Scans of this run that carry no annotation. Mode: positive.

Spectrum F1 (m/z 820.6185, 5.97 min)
(55.938; 10)
(86.058; 10)
(184.050; 100)
(185.052; 14)
(255.039; 9)
(256.797; 9)
(695.447; 9)
(802.320; 9)
(818.586; 13)
(818.630; 14)

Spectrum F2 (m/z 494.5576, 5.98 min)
(122.038; 11)
(133.051; 12)
(161.107; 18)
(185.053; 14)
(242.266; 12)
(374.951; 13)
(414.167; 12)
(416.310; 14)
(465.232; 11)
(494.559; 100)

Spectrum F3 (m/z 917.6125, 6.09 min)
(259.155; 35)
(415.169; 63)
(416.124; 25)
(471.230; 80)
(527.293; 100)
(528.311; 27)
(563.226; 37)
(637.284; 40)
(675.350; 40)
(731.410; 26)

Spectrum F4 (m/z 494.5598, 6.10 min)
(184.051; 10)
(251.064; 8)
(270.248; 10)
(270.305; 13)
(285.263; 8)
(322.339; 9)
(327.235; 13)
(447.297; 8)
(454.312; 8)
(494.559; 100)

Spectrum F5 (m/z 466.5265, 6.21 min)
(89.035; 5)
(111.087; 8)
(133.059; 7)
(270.302; 5)
(286.291; 6)
(294.295; 10)
(344.311; 7)
(448.309; 5)
(464.447; 5)
(466.527; 100)

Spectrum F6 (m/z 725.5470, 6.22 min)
(121.067; 35)
(184.052; 42)
(337.262; 100)
(339.278; 33)
(361.263; 65)
(542.485; 60)
(585.509; 27)
(586.521; 27)
(587.531; 26)
(666.481; 44)

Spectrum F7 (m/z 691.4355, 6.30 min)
(85.061; 13)
(134.977; 12)
(184.049; 37)
(205.061; 12)
(223.078; 12)
(237.247; 12)
(251.074; 22)
(269.087; 27)
(342.208; 13)
(691.436; 100)

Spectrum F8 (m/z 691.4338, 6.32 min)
(184.049; 49)
(251.075; 41)
(253.088; 23)
(269.087; 27)
(270.088; 17)
(326.158; 21)
(576.340; 16)
(631.409; 16)
(689.475; 18)
(691.436; 100)

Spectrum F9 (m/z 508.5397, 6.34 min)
(95.052; 14)
(107.051; 12)
(133.058; 13)
(218.053; 14)
(265.896; 14)
(282.312; 15)
(284.270; 24)
(386.260; 12)
(506.571; 13)
(508.537; 100)

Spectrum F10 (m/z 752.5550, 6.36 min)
(146.954; 20)
(163.982; 24)
(184.049; 100)
(339.278; 28)
(361.263; 70)
(362.268; 26)
(363.277; 42)
(392.277; 39)
(611.536; 27)
(613.553; 30)

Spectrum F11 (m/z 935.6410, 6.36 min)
(259.154; 39)
(415.166; 43)
(471.230; 87)
(527.297; 100)
(581.236; 50)
(637.299; 61)
(693.361; 40)
(731.415; 43)
(749.429; 42)
(935.649; 42)

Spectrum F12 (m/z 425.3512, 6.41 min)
(91.026; 16)
(130.090; 15)
(162.954; 14)
(200.177; 11)
(236.121; 12)
(241.093; 13)
(284.280; 13)
(311.118; 12)
(325.113; 13)
(425.350; 100)

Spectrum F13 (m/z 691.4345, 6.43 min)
(184.047; 39)
(205.063; 11)
(233.055; 11)
(251.073; 36)
(269.085; 11)
(307.144; 13)
(631.411; 20)
(688.468; 14)
(689.465; 11)
(691.435; 100)

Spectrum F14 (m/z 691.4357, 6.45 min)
(184.050; 26)
(234.061; 12)
(251.074; 45)
(252.075; 15)
(269.081; 24)
(325.153; 19)
(688.456; 15)
(688.518; 12)
(689.470; 15)
(691.437; 100)

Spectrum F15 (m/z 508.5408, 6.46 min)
(136.044; 11)
(172.917; 11)
(240.076; 12)
(256.245; 18)
(284.274; 16)
(293.167; 11)
(317.115; 12)
(415.657; 11)
(505.316; 11)
(508.540; 100)

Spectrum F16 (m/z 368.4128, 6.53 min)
(99.006; 13)
(107.053; 14)
(124.861; 13)
(145.074; 13)
(147.088; 13)
(147.110; 13)
(175.028; 14)
(203.161; 14)
(268.245; 15)
(368.412; 100)

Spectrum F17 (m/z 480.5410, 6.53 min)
(125.099; 13)
(129.067; 14)
(137.101; 12)
(172.995; 14)
(179.083; 13)
(223.996; 12)
(228.210; 12)
(254.264; 20)
(339.022; 12)
(480.539; 100)

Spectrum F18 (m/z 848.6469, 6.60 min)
(146.953; 16)
(184.050; 100)
(185.056; 14)
(415.222; 9)
(605.541; 8)
(725.544; 8)
(807.990; 9)
(844.619; 9)
(846.627; 12)
(848.650; 15)

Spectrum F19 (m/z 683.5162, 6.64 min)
(205.063; 13)
(223.075; 20)
(233.064; 14)
(251.074; 53)
(269.086; 100)
(270.089; 16)
(290.124; 11)
(308.136; 26)
(325.152; 37)
(551.327; 12)

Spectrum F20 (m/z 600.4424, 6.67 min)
(136.841; 7)
(151.048; 12)
(179.043; 19)
(197.057; 43)
(207.047; 12)
(225.056; 100)
(226.060; 15)
(226.103; 7)
(281.121; 13)
(411.265; 7)

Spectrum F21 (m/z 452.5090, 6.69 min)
(90.028; 12)
(107.055; 11)
(136.056; 12)
(153.107; 10)
(159.041; 12)
(174.103; 10)
(200.171; 13)
(228.984; 17)
(235.108; 12)
(452.510; 100)

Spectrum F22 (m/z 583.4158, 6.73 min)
(151.045; 25)
(179.047; 42)
(197.058; 44)
(208.054; 13)
(211.041; 53)
(225.057; 100)
(226.057; 35)
(226.156; 15)
(299.158; 21)
(513.445; 14)

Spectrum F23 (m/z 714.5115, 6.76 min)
(184.050; 100)
(245.061; 17)
(279.086; 19)
(280.078; 19)
(283.063; 16)
(307.065; 50)
(381.142; 28)
(382.147; 22)
(399.202; 16)
(438.214; 17)

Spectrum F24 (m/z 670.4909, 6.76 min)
(208.113; 25)
(210.054; 22)
(250.125; 100)
(251.072; 57)
(251.123; 23)
(269.084; 38)
(294.121; 37)
(306.198; 27)
(610.465; 37)
(668.499; 27)

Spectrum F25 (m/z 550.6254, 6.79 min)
(107.013; 15)
(223.045; 28)
(228.985; 15)
(284.275; 16)
(284.994; 15)
(299.049; 28)
(313.166; 32)
(355.061; 42)
(547.385; 19)
(550.623; 100)

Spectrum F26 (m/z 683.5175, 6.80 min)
(251.074; 55)
(262.127; 13)
(269.085; 37)
(290.126; 12)
(306.122; 21)
(308.136; 100)
(309.139; 14)
(325.150; 20)
(364.199; 12)
(551.325; 15)

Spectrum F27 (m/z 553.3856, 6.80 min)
(223.042; 26)
(285.000; 30)
(299.047; 34)
(313.169; 69)
(314.167; 27)
(355.060; 23)
(373.080; 21)
(550.623; 100)
(551.626; 57)
(553.390; 23)

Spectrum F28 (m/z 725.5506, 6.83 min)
(184.050; 63)
(337.261; 100)
(338.266; 32)
(361.261; 41)
(362.270; 38)
(542.484; 51)
(666.483; 84)
(667.481; 40)
(685.432; 32)
(725.556; 80)

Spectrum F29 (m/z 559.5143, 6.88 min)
(135.083; 12)
(169.022; 12)
(198.137; 12)
(240.146; 15)
(291.203; 14)
(299.251; 13)
(336.137; 13)
(427.354; 13)
(557.182; 12)
(559.513; 100)

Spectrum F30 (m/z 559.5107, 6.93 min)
(91.016; 20)
(142.096; 17)
(241.075; 19)
(243.188; 16)
(292.188; 17)
(336.141; 19)
(454.273; 17)
(487.476; 17)
(516.518; 18)
(559.513; 100)

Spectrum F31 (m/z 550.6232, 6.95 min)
(123.104; 9)
(185.066; 8)
(208.110; 8)
(266.262; 13)
(298.333; 9)
(299.057; 12)
(313.166; 20)
(407.334; 8)
(509.547; 12)
(550.622; 100)

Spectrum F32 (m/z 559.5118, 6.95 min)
(97.028; 11)
(99.062; 12)
(120.054; 10)
(149.067; 11)
(164.126; 11)
(255.042; 9)
(348.340; 11)
(447.376; 11)
(535.272; 9)
(559.515; 100)

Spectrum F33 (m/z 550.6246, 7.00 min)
(107.037; 8)
(169.067; 6)
(229.084; 6)
(270.298; 8)
(284.275; 7)
(311.231; 6)
(313.167; 8)
(534.618; 6)
(548.580; 10)
(550.624; 100)

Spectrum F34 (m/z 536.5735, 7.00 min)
(264.251; 11)
(270.308; 17)
(281.280; 16)
(282.264; 65)
(299.287; 21)
(310.297; 12)
(520.573; 11)
(534.402; 14)
(534.560; 12)
(536.573; 100)

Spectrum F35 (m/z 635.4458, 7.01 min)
(241.044; 15)
(266.268; 15)
(268.284; 25)
(337.265; 14)
(521.305; 28)
(523.324; 30)
(632.504; 13)
(633.434; 65)
(633.518; 18)
(635.445; 100)

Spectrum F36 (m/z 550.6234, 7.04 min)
(107.018; 8)
(154.862; 9)
(181.075; 8)
(267.250; 8)
(270.265; 12)
(271.295; 8)
(375.071; 8)
(548.373; 7)
(548.586; 11)
(550.623; 100)

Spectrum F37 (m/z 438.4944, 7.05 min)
(133.986; 6)
(153.958; 6)
(242.273; 9)
(270.301; 8)
(280.322; 6)
(296.103; 7)
(346.917; 6)
(360.289; 6)
(367.174; 6)
(438.496; 100)

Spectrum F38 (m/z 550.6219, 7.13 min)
(97.068; 5)
(109.068; 5)
(256.260; 4)
(270.263; 7)
(309.269; 5)
(312.305; 5)
(366.214; 4)
(368.272; 4)
(548.689; 4)
(550.623; 100)

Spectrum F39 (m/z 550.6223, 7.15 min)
(121.074; 5)
(216.909; 5)
(282.261; 9)
(283.262; 5)
(311.279; 5)
(361.232; 5)
(494.557; 6)
(534.552; 6)
(547.325; 5)
(550.623; 100)

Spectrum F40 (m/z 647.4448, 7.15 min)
(151.060; 14)
(202.108; 13)
(253.054; 14)
(261.110; 13)
(262.237; 19)
(281.181; 13)
(311.300; 13)
(372.169; 12)
(535.328; 59)
(647.448; 100)

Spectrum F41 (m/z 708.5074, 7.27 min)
(184.051; 100)
(185.054; 36)
(279.072; 34)
(297.082; 23)
(495.268; 38)
(551.320; 37)
(595.341; 23)
(607.380; 65)
(663.447; 59)
(664.452; 34)

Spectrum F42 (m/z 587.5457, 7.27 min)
(87.007; 13)
(150.067; 14)
(275.084; 14)
(283.256; 19)
(289.161; 13)
(354.339; 15)
(457.166; 14)
(519.368; 17)
(585.467; 16)
(587.541; 100)

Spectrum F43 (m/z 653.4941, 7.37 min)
(146.953; 9)
(204.089; 9)
(297.263; 11)
(310.155; 8)
(350.183; 9)
(371.223; 13)
(383.225; 11)
(431.495; 11)
(557.986; 9)
(653.493; 100)

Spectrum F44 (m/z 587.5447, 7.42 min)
(153.105; 13)
(193.032; 13)
(229.204; 13)
(337.111; 13)
(350.815; 12)
(353.143; 12)
(451.236; 13)
(585.525; 18)
(585.571; 13)
(587.542; 100)

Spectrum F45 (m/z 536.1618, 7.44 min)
(167.031; 26)
(241.075; 21)
(282.266; 24)
(299.048; 100)
(300.050; 35)
(301.042; 25)
(415.025; 52)
(417.025; 20)
(534.559; 21)
(534.597; 19)

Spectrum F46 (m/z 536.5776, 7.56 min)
(264.252; 16)
(265.255; 13)
(268.286; 12)
(281.279; 10)
(282.264; 19)
(283.268; 10)
(284.281; 14)
(299.050; 22)
(520.565; 12)
(536.574; 100)

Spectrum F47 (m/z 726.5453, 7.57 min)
(120.936; 22)
(184.051; 34)
(337.261; 52)
(361.262; 59)
(363.275; 26)
(542.487; 41)
(666.485; 40)
(667.471; 29)
(685.431; 100)
(686.434; 21)

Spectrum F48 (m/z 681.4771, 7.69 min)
(439.195; 20)
(495.260; 96)
(496.257; 32)
(551.321; 100)
(552.325; 48)
(553.324; 18)
(607.385; 91)
(608.387; 39)
(663.450; 49)
(664.457; 39)

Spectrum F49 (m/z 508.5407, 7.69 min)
(109.068; 11)
(112.969; 11)
(176.039; 12)
(254.230; 14)
(257.250; 21)
(284.288; 10)
(466.192; 11)
(480.513; 11)
(506.558; 12)
(508.537; 100)

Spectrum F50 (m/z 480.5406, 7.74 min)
(183.019; 13)
(184.866; 17)
(195.056; 13)
(229.213; 13)
(230.226; 13)
(248.992; 14)
(284.310; 12)
(338.098; 12)
(452.669; 13)
(480.541; 100)

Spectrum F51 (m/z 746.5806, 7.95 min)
(86.059; 8)
(102.017; 7)
(129.076; 6)
(184.050; 100)
(185.056; 15)
(266.866; 7)
(605.543; 23)
(606.553; 8)
(744.584; 6)
(746.584; 9)

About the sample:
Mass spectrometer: maXis
Study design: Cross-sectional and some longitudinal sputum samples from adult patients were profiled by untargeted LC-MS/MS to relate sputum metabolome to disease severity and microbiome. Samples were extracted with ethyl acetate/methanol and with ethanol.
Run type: blank
Method: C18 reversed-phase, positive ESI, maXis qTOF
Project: Cross Sectional CF Sputum Samples
MassIVE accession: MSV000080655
